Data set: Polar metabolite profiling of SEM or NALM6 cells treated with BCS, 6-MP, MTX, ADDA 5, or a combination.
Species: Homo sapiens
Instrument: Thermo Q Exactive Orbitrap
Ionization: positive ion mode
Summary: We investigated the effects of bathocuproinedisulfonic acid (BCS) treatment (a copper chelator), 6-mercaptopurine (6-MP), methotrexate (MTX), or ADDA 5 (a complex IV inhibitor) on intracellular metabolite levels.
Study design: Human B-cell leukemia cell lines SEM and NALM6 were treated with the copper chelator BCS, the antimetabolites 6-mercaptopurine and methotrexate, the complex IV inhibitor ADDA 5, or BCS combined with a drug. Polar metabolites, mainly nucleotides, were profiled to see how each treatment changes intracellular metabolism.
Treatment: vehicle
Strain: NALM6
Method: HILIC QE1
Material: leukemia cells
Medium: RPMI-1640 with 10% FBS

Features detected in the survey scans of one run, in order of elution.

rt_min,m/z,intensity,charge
15.46,182.009,4.4e4,-
15.46,179.045,4.3e4,-
15.46,158.986,4.3e4,-
15.46,537.191,4.2e4,-
15.46,160.133,4.0e4,-
15.46,203.102,3.9e4,-
15.46,175.180,3.8e4,-
15.46,109.101,3.6e4,-
15.46,183.040,3.6e4,-
15.46,168.138,3.5e4,-
15.46,178.061,3.5e4,-
15.46,193.133,3.5e4,-
15.46,192.076,3.4e4,-
15.46,72.044,3.4e4,-
15.46,140.045,3.4e4,-
15.46,485.219,3.3e4,-
15.46,215.139,3.1e4,-
15.46,166.064,3.0e4,-
15.49,444.379,2.2e5,1
15.49,157.170,4.3e4,-
15.49,140.070,4.0e4,-
15.49,113.034,3.6e4,-
15.49,186.039,3.5e4,-
15.49,363.010,3.5e4,-
15.49,136.075,3.4e4,-
15.51,749.993,1.7e5,1
15.51,370.168,1.3e5,-
15.51,237.169,5.1e4,-
15.51,174.998,4.8e4,-
15.51,206.067,4.7e4,-
15.51,185.184,4.7e4,-
15.51,830.969,4.6e4,-
15.51,209.153,4.2e4,-
15.51,211.078,3.9e4,-
15.51,205.060,3.7e4,-
15.51,176.082,3.5e4,-
15.51,180.174,3.3e4,-
15.51,242.065,3.2e4,-
15.51,364.023,3.1e4,-
15.54,206.055,4.9e4,-
15.57,273.032,3.2e4,-
15.59,118.090,3.6e4,-
15.62,177.127,3.5e4,-
15.68,140.959,3.1e4,-
15.76,207.097,2.0e5,-
15.76,189.087,8.8e4,-
15.76,135.055,3.8e4,-
15.76,118.090,3.5e4,-
15.79,397.202,3.4e4,-
15.79,252.144,3.1e4,-
15.81,314.196,3.2e4,-
15.84,145.170,4.7e4,-
15.84,354.336,3.0e4,-
15.89,273.032,3.9e4,-
15.92,825.935,6.7e4,-
15.92,244.088,3.9e4,-
15.95,798.998,7.9e5,1
15.95,803.953,1.9e5,1
15.95,239.012,5.3e4,-
15.95,211.071,5.1e4,-
15.95,272.185,4.8e4,-
15.95,307.267,4.7e4,-
15.95,326.105,4.3e4,-
15.95,298.110,4.1e4,-
15.95,194.045,4.0e4,-
15.95,158.081,3.9e4,-
15.95,203.102,3.6e4,-
15.95,168.029,3.6e4,-
15.95,140.070,3.2e4,-
15.98,709.790,7.3e4,-
15.98,236.124,4.4e4,-
15.98,140.959,3.1e4,-
16.00,151.050,4.6e4,-
16.00,163.075,4.6e4,-
16.00,118.090,4.5e4,-
16.00,132.065,4.1e4,-
16.00,187.180,3.7e4,-
16.00,204.086,3.3e4,-
16.00,256.227,3.1e4,-
16.03,157.061,4.8e4,-
16.06,118.050,4.2e4,-
16.06,136.075,4.1e4,-
16.06,174.997,3.7e4,-
16.06,186.039,3.4e4,-
16.09,354.152,4.9e4,-
16.09,374.362,4.1e4,-
16.11,196.169,3.5e4,-
16.14,196.133,4.7e4,-
16.14,177.127,4.6e4,-
16.14,329.113,3.4e4,-
16.17,121.028,4.3e4,-
16.17,126.066,3.6e4,-
16.17,110.071,3.6e4,-
16.19,710.221,5.2e4,-
16.19,166.086,4.5e4,-
16.19,189.196,4.1e4,-
16.19,219.097,3.8e4,-
16.19,226.159,3.6e4,-
16.19,192.076,3.3e4,-
16.19,331.002,3.2e4,-
16.22,299.073,4.3e4,-
16.25,237.108,8.6e4,-
16.25,621.318,6.2e4,-
16.25,169.086,4.8e4,-
16.25,123.091,4.3e4,-
16.25,298.994,3.1e4,-
16.28,451.011,8.3e4,-
16.28,227.211,4.4e4,-
16.28,144.102,4.3e4,-
16.30,119.081,8.7e4,-
16.30,117.070,4.2e4,-
16.30,140.959,4.0e4,-
16.30,468.241,3.8e4,-
16.30,216.011,3.8e4,-
16.30,87.092,3.6e4,-
16.30,148.097,3.4e4,-
16.33,208.169,4.1e4,-
16.33,130.159,4.0e4,-
16.33,193.122,3.6e4,-
16.36,442.037,5.4e4,-
16.36,302.246,5.1e4,-
16.36,416.264,3.6e4,-
16.36,168.946,3.6e4,-
16.36,167.034,3.4e4,-
16.39,403.118,4.5e4,-
16.39,232.092,4.1e4,-
16.39,222.148,4.0e4,-
16.39,135.076,4.0e4,-
16.41,227.127,4.1e4,-
16.41,372.238,3.1e4,-
16.44,162.087,4.1e4,-
16.47,225.196,4.5e4,-
16.47,537.191,4.5e4,-
16.47,354.336,4.1e4,-
16.47,187.180,3.9e4,-
16.47,144.077,3.8e4,-
16.50,302.247,5.3e4,-
16.50,118.090,4.6e4,-
16.50,160.133,3.6e4,-
16.50,172.169,3.5e4,-
16.55,112.087,4.0e4,-
16.55,170.045,3.6e4,-
16.58,163.075,4.5e4,-
16.58,261.121,4.2e4,-
16.58,173.117,4.2e4,-
16.58,226.159,3.8e4,-
16.58,183.101,3.5e4,-
16.58,172.060,3.4e4,-
16.58,282.221,3.3e4,-
16.60,209.153,5.0e4,-
16.60,710.364,4.9e4,-
16.60,120.023,4.3e4,-
16.60,445.011,4.0e4,-
16.60,331.002,3.9e4,-
16.60,198.055,3.7e4,-
16.63,421.000,3.7e5,1
16.63,709.647,7.2e4,-
16.63,201.123,4.7e4,-
16.63,221.055,4.4e4,-
16.63,157.170,4.4e4,-
16.63,179.045,4.4e4,-
16.63,132.065,4.3e4,-
16.63,256.983,4.0e4,-
16.63,213.123,3.9e4,-
16.63,130.159,3.6e4,-
16.63,87.092,3.5e4,-
16.66,425.955,1.2e5,-
16.66,447.938,7.8e4,-
16.66,96.044,4.9e4,-
16.66,135.055,4.7e4,-
16.66,197.092,4.4e4,-
16.66,136.075,4.4e4,-
16.66,166.064,3.6e4,-
16.66,160.071,3.1e4,-
16.69,100.039,4.4e4,-
16.69,138.066,3.6e4,-
16.71,828.255,4.7e4,-
16.74,218.066,3.4e4,-
16.77,176.103,1.6e5,-
16.77,617.947,6.2e4,-
16.77,227.073,4.7e4,-
16.77,374.362,3.7e4,-
16.80,437.345,4.6e4,-
16.80,288.195,4.5e4,-
16.80,358.367,4.1e4,-
16.80,368.167,3.9e4,-
16.80,232.092,3.9e4,-
16.80,217.191,3.6e4,-
16.82,621.318,6.4e4,-
16.82,137.096,4.4e4,-
16.82,231.097,4.0e4,-
16.82,222.149,3.9e4,-
16.82,168.029,3.7e4,-
16.82,390.877,3.2e4,-
16.85,204.065,4.1e4,-
16.85,177.127,4.0e4,-
16.85,252.144,3.6e4,-
16.85,157.061,3.6e4,-
16.88,145.061,1.3e5,-
16.88,188.091,4.4e4,-
16.88,416.264,3.3e4,-
16.90,364.023,4.5e4,-
16.90,256.227,3.6e4,-
16.90,97.076,3.5e4,-
16.90,828.087,3.5e4,-
16.93,168.069,5.9e4,-
16.93,219.174,4.4e4,-
16.93,118.090,4.4e4,-
16.93,72.044,3.9e4,-
16.93,192.076,3.9e4,-
16.93,220.133,3.2e4,-
16.93,172.060,3.1e4,-
16.96,227.211,4.7e4,-
16.96,427.166,4.6e4,-
16.96,208.169,4.1e4,-
16.96,132.077,3.7e4,-
16.96,181.090,3.2e4,-
16.99,177.087,2.1e5,-
16.99,415.389,3.9e4,-
16.99,126.066,3.6e4,-
17.01,248.091,4.8e4,-
17.01,183.101,3.7e4,-
17.04,87.092,3.8e4,-
17.10,828.255,5.7e4,-
17.10,100.039,3.8e4,-
17.10,261.121,3.0e4,-
17.12,136.075,4.4e4,-
17.12,209.153,3.8e4,-
17.12,335.945,3.7e4,-
17.15,368.167,4.3e4,-
17.15,428.275,3.6e4,-
17.15,239.127,3.3e4,-
17.18,354.152,4.4e4,-
17.18,158.986,3.5e4,-
17.21,396.162,3.8e4,-
17.23,118.090,4.2e4,-
17.23,172.169,3.3e4,-
17.26,196.169,4.2e4,-
17.26,104.107,3.8e4,-
17.29,416.264,3.9e4,-
17.29,213.123,3.9e4,-
17.29,115.086,3.8e4,-
17.29,160.071,3.6e4,-
17.29,148.097,3.5e4,-
